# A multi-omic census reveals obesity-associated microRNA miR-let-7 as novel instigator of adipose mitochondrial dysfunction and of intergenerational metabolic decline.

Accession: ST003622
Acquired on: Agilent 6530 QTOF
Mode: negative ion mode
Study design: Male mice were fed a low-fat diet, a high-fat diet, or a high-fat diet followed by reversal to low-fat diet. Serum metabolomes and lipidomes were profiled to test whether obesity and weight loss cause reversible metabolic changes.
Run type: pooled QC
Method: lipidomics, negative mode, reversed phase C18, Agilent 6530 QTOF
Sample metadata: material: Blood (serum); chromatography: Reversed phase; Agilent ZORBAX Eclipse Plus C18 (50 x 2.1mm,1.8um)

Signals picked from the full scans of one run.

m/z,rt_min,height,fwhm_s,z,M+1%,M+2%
334.075,4.31,1.1e3,7,-,-,-
628.498,4.33,2.7e3,7,1,42,-
101.002,4.33,2.4e3,12,-,-,-
769.503,4.33,1.9e3,5,1,52,-
830.565,4.33,1.3e3,6,-,-,-
269.089,4.33,1.3e3,20,-,-,-
219.008,4.33,1.2e3,6,-,-,-
161.046,4.33,1.1e3,13,-,-,-
847.533,4.34,2.5e3,6,1,66,27
777.575,4.34,2.3e3,6,1,58,-
495.363,4.34,1.1e3,2,-,-,-
146.977,4.35,1.2e3,9,-,-,-
239.096,4.35,3.1e3,18,-,-,-
309.175,4.35,2.4e3,11,-,-,-
203.032,4.35,1.3e3,13,-,-,-
878.616,4.35,1.2e3,5,1,59,-
467.309,4.35,1.1e3,10,-,-,-
455.013,4.36,1.1e3,15,-,-,-
423.142,4.37,1.5e3,3,1,28,-
455.108,4.37,1.1e3,26,-,-,-
233.031,4.38,1.4e3,16,-,-,-
277.186,4.38,1.4e3,2,-,-,-
917.537,4.38,1.3e3,7,1,66,-
709.020,4.39,1.6e3,77,-,-,-
388.031,4.39,1.5e3,45,-,-,-
621.001,4.40,1.6e3,54,-,-,-
953.540,4.40,1.3e3,7,-,-,-
867.544,4.40,1.1e3,5,-,-,-
311.173,4.40,1.1e3,4,-,-,-
233.028,4.41,1.5e3,9,-,-,-
742.539,4.42,2.0e3,9,1,66,-
721.502,4.42,1.9e3,6,1,52,-
423.147,4.43,1.5e3,5,-,-,-
785.578,4.43,1.1e3,8,1,68,-
393.298,4.44,2.2e3,6,-,-,-
766.540,4.44,1.8e3,12,-,-,-
747.549,4.44,1.5e3,3,-,-,-
203.029,4.44,1.2e3,4,-,-,-
767.538,4.45,1.5e3,13,-,-,-
892.543,4.45,1.5e3,3,1,66,-
195.084,4.45,1.3e3,4,-,-,-
759.553,4.45,1.1e3,5,-,-,-
822.592,4.46,2.7e3,5,1,61,21
874.579,4.46,2.0e3,6,1,54,31
337.229,4.46,1.8e3,5,-,-,-
160.976,4.46,1.6e3,69,-,-,-
703.003,4.46,1.2e3,20,-,-,-
813.541,4.46,1.1e3,3,-,-,-
795.553,4.47,2.9e3,5,1,47,-
220.996,4.48,1.2e3,6,-,-,-
309.179,4.50,2.4e3,5,-,-,-
223.140,4.50,1.5e3,5,-,-,-
422.136,4.51,2.1e3,18,-,-,-
373.011,4.51,2.1e3,29,-,-,-
913.583,4.51,2.1e3,5,1,78,42
209.005,4.51,1.5e3,34,-,-,-
313.079,4.52,2.1e3,7,-,-,-
870.548,4.52,1.9e3,6,-,-,-
756.560,4.52,1.1e3,8,-,-,-
221.003,4.52,1.1e3,4,-,-,-
291.202,4.53,2.0e3,4,-,-,-
277.185,4.53,1.7e3,4,-,-,-
283.033,4.53,1.7e3,5,-,-,-
138.021,4.53,1.4e3,92,-,-,-
219.007,4.53,1.2e3,20,-,-,-
291.009,4.54,2.7e3,44,-,-,-
101.004,4.54,2.3e3,8,-,-,-
224.028,4.54,2.3e3,5,-,-,-
335.035,4.54,1.5e3,29,-,-,-
288.027,4.54,1.1e3,3,-,-,-
423.144,4.55,1.3e3,7,-,-,-
171.132,4.56,1.2e3,10,-,-,-
846.564,4.56,1.2e3,18,-,-,-
321.005,4.56,1.1e3,11,-,-,-
419.312,4.57,1.8e3,6,-,-,-
269.245,4.57,1.7e3,5,-,-,-
253.031,4.57,1.7e3,16,-,-,-
269.090,4.57,1.6e3,18,-,-,-
819.544,4.57,1.3e3,5,1,58,-
696.540,4.57,1.3e3,8,-,-,-
919.569,4.58,3.1e3,5,1,62,23
1007.591,4.58,3.0e3,5,1,61,24
1083.575,4.58,1.8e3,5,1,62,-
155.006,4.58,1.8e3,11,-,-,-
1165.576,4.58,1.2e3,4,1,69,-
482.151,4.58,1.1e3,4,-,-,-
555.435,4.58,1.1e3,4,-,-,-
737.536,4.59,2.8e3,5,1,60,57
422.131,4.59,2.5e3,3,-,-,-
1089.593,4.59,1.8e3,5,1,67,-
1001.576,4.59,1.8e3,6,1,78,-
475.213,4.59,1.4e3,8,-,-,-
285.181,4.59,1.4e3,47,-,-,-
860.598,4.59,2.0e3,3,-,-,-
181.071,4.59,1.9e3,14,-,-,-
521.381,4.59,1.3e3,7,-,-,-
363.251,4.59,1.2e3,10,-,-,-
225.005,4.60,2.5e3,40,-,-,-
337.233,4.60,2.0e3,9,-,-,-
401.136,4.60,1.7e3,13,-,-,-
294.180,4.60,1.2e3,9,-,-,-
431.174,4.60,1.1e3,5,-,-,-
179.057,4.61,2.6e3,9,-,-,-
1330.067,4.61,1.5e3,3,1,113,47
397.340,4.61,1.1e3,3,-,-,-
684.541,4.62,2.2e3,4,1,60,-
375.179,4.62,1.8e3,12,-,-,-
481.389,4.62,1.5e3,5,1,42,-
513.338,4.62,1.2e3,6,-,-,-
555.440,4.62,1.1e3,10,-,-,-
744.562,4.63,2.5e3,4,1,51,-
774.552,4.63,1.6e3,4,-,-,-
1256.005,4.63,1.4e3,3,1,97,64
798.538,4.64,2.1e3,5,1,61,-
776.584,4.64,1.7e3,9,-,-,-
1147.525,4.64,2.4e3,9,-,-,-
1021.526,4.64,2.0e3,6,1,75,-
155.001,4.64,1.5e3,4,-,-,-
1588.117,4.64,1.1e3,5,1,110,-
998.564,4.64,1.1e3,9,-,-,-
831.563,4.65,2.9e3,6,1,35,-
971.559,4.65,1.1e3,7,-,-,-
806.597,4.66,2.2e3,8,1,52,-
1148.529,4.67,1.8e3,8,1,42,-
983.525,4.67,1.7e3,7,1,64,-
997.561,4.67,1.6e3,9,-,-,-
455.110,4.67,1.5e3,8,-,-,-
599.318,4.67,1.1e3,5,-,-,-
454.118,4.68,2.6e3,16,-,-,-
779.560,4.68,1.8e3,6,1,42,-
599.325,4.68,1.1e3,4,-,-,-
945.529,4.68,1.1e3,2,-,-,-
943.526,4.69,2.0e3,5,-,-,-
417.324,4.70,1.1e3,18,-,-,-
711.517,4.71,3.0e3,7,-,-,-
764.546,4.71,2.5e3,7,1,56,-
777.557,4.71,2.3e3,7,1,65,-
874.552,4.71,1.6e3,10,-,-,-
1213.560,4.71,1.5e3,9,-,-,-
1229.528,4.71,1.2e3,7,-,-,-
718.568,4.72,1.7e3,7,-,-,-
217.121,4.73,1.8e3,4,-,-,-
411.349,4.73,1.5e3,35,-,-,-
367.358,4.73,1.3e3,8,-,-,-
254.220,4.73,1.6e3,20,-,-,-
1060.566,4.73,1.3e3,11,-,-,-
559.471,4.74,3.1e3,13,1,44,-
269.247,4.74,1.8e3,11,-,-,-
945.554,4.74,1.2e3,3,-,-,-
282.253,4.75,2.3e3,12,-,-,-
978.570,4.75,2.0e3,8,1,59,-
423.144,4.75,2.0e3,3,-,-,-
499.172,4.76,2.8e3,13,1,27,-
796.554,4.76,2.7e3,8,1,68,-
921.568,4.76,2.1e3,12,-,-,-
269.086,4.76,1.9e3,6,-,-,-
367.355,4.76,1.2e3,7,-,-,-
430.156,4.77,2.8e3,13,-,-,-
856.575,4.77,1.7e3,5,1,72,-
655.524,4.77,1.5e3,8,-,-,-
417.329,4.77,1.5e3,14,-,-,-
659.511,4.78,2.7e3,7,1,42,-
746.576,4.78,1.7e3,6,-,-,-
718.551,4.78,1.6e3,4,-,-,-
361.128,4.78,1.5e3,6,-,-,-
431.171,4.78,1.4e3,3,-,-,-
769.547,4.78,1.3e3,7,-,-,-
944.562,4.78,2.0e3,8,1,72,-
101.934,4.78,1.9e3,9,-,-,-
817.560,4.78,1.7e3,17,-,-,-
485.275,4.78,1.7e3,8,-,-,-
791.529,4.78,1.6e3,4,-,-,-
221.005,4.78,1.6e3,11,-,-,-
792.533,4.78,1.4e3,5,-,-,-
1478.875,4.78,1.2e3,6,1,94,-
139.007,4.79,2.7e3,7,-,-,-
160.061,4.79,2.5e3,7,-,-,-
234.976,4.79,2.2e3,11,-,-,-
483.139,4.79,2.0e3,7,-,-,-
180.973,4.79,1.9e3,6,-,-,-
197.051,4.79,1.8e3,6,-,-,-
447.037,4.79,1.8e3,6,-,-,-
339.198,4.79,1.7e3,7,-,-,-
215.038,4.79,1.7e3,6,-,-,-
242.068,4.79,1.6e3,7,-,-,-
134.047,4.79,1.6e3,9,-,-,-
417.037,4.79,1.5e3,8,-,-,-
104.034,4.79,1.5e3,5,-,-,-
169.017,4.79,1.3e3,6,-,-,-
533.377,4.79,1.3e3,5,-,-,-
425.257,4.79,1.3e3,6,-,-,-
363.142,4.79,1.3e3,8,-,-,-
469.278,4.79,1.2e3,6,-,-,-
157.084,4.79,1.1e3,7,-,-,-
573.396,4.79,1.1e3,3,-,-,-
169.059,4.79,1.1e3,5,-,-,-
501.376,4.80,3.2e3,5,1,52,78
151.000,4.80,3.1e3,9,-,-,-
538.999,4.80,2.9e3,7,-,-,-
373.202,4.80,2.9e3,7,-,-,-
